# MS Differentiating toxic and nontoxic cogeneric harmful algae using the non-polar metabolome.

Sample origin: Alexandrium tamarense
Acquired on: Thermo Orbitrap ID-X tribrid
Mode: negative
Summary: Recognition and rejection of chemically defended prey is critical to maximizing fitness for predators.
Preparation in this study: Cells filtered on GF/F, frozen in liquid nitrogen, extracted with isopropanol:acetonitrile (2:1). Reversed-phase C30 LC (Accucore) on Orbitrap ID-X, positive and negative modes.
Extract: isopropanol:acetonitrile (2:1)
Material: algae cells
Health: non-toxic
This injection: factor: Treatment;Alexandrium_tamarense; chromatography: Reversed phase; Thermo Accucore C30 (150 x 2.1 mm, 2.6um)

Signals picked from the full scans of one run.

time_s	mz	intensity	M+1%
390	1062.065	4.9e5	69
390	543.504	3.7e5	39
390	1001.506	3.2e5	65
390	949.678	2.0e5	71
390	1101.730	1.6e5	-
390	977.640	1.6e5	66
390	570.521	1.1e5	-
390	1381.863	1.1e5	69
390	667.509	5.3e5	49
390	405.071	1.5e5	-
390	743.677	1.2e5	47
390	745.599	1.1e5	-
391	875.677	6.6e5	60
391	293.176	4.0e5	18
391	751.515	3.7e5	47
391	621.518	3.1e5	38
391	723.578	3.1e5	47
391	345.104	2.6e5	-
391	955.545	2.1e5	80
391	259.002	1.9e5	-
391	809.575	1.4e5	50
391	1088.081	1.4e5	-
391	1481.894	1.4e5	57
391	1074.734	1.3e5	-
391	1042.708	1.1e5	-
391	626.573	1.0e5	-
391	877.608	6.4e5	54
391	775.646	2.8e5	53
391	1331.847	2.5e5	76
391	596.562	1.6e5	-
391	927.709	1.5e5	78
391	248.961	1.3e5	-
391	593.082	1.2e5	-
391	401.005	1.0e5	-
392	299.099	5.7e5	-
392	623.573	5.1e5	49
392	1084.729	2.9e5	67
392	715.573	1.9e5	33
392	1099.714	1.6e5	58
392	675.666	1.0e5	-
392	961.638	2.9e5	77
392	612.557	1.0e5	-
392	479.091	1.0e5	-
393	1395.348	6.5e5	97
393	925.693	4.7e5	71
393	907.602	1.7e5	53
393	533.043	1.2e5	-
393	433.012	1.2e5	-
393	1281.832	1.2e5	68
393	241.011	1.1e5	-
393	876.380	4.0e5	43
393	1358.747	1.6e5	77
393	783.600	1.5e5	-
393	673.526	1.2e5	-
393	1031.789	1.2e5	55
394	1017.501	6.9e5	76
394	1165.719	3.4e5	92
394	1268.809	1.9e5	75
394	1005.741	1.7e5	62
394	1131.821	1.4e5	76
395	1049.698	1.8e5	76
395	942.704	1.1e5	-
395	341.145	1.3e5	-
396	1019.508	1.0e5	-
397	1071.715	4.5e5	79
397	983.540	3.3e5	78
397	726.626	2.2e5	58
397	953.529	2.1e5	70
397	1324.765	1.2e5	-
397	737.594	4.7e5	62
397	1061.451	4.4e5	76
397	955.581	3.8e5	69
397	1025.698	3.1e5	59
397	969.524	2.8e5	79
397	999.694	2.6e5	87
397	1423.886	2.2e5	84
397	1052.492	2.2e5	74
397	159.975	1.9e5	-
397	1142.612	1.8e5	86
397	1240.920	1.7e5	90
397	700.610	1.6e5	-
397	467.448	1.6e5	-
397	915.528	1.3e5	67
398	170.833	3.9e5	-
398	1023.715	2.7e5	81
398	930.705	2.7e5	64
398	168.836	2.3e5	-
398	172.830	2.2e5	-
398	1025.587	1.5e5	102
398	1051.710	1.3e5	-
398	1559.997	1.2e5	90
398	481.463	1.2e5	-
398	1357.876	1.1e5	-
398	231.932	1.1e5	-
398	435.007	1.1e5	-
398	1149.763	4.9e5	83
398	674.886	4.2e5	63
398	1372.764	3.9e5	74
398	1169.919	3.8e5	62
398	1604.904	3.0e5	100
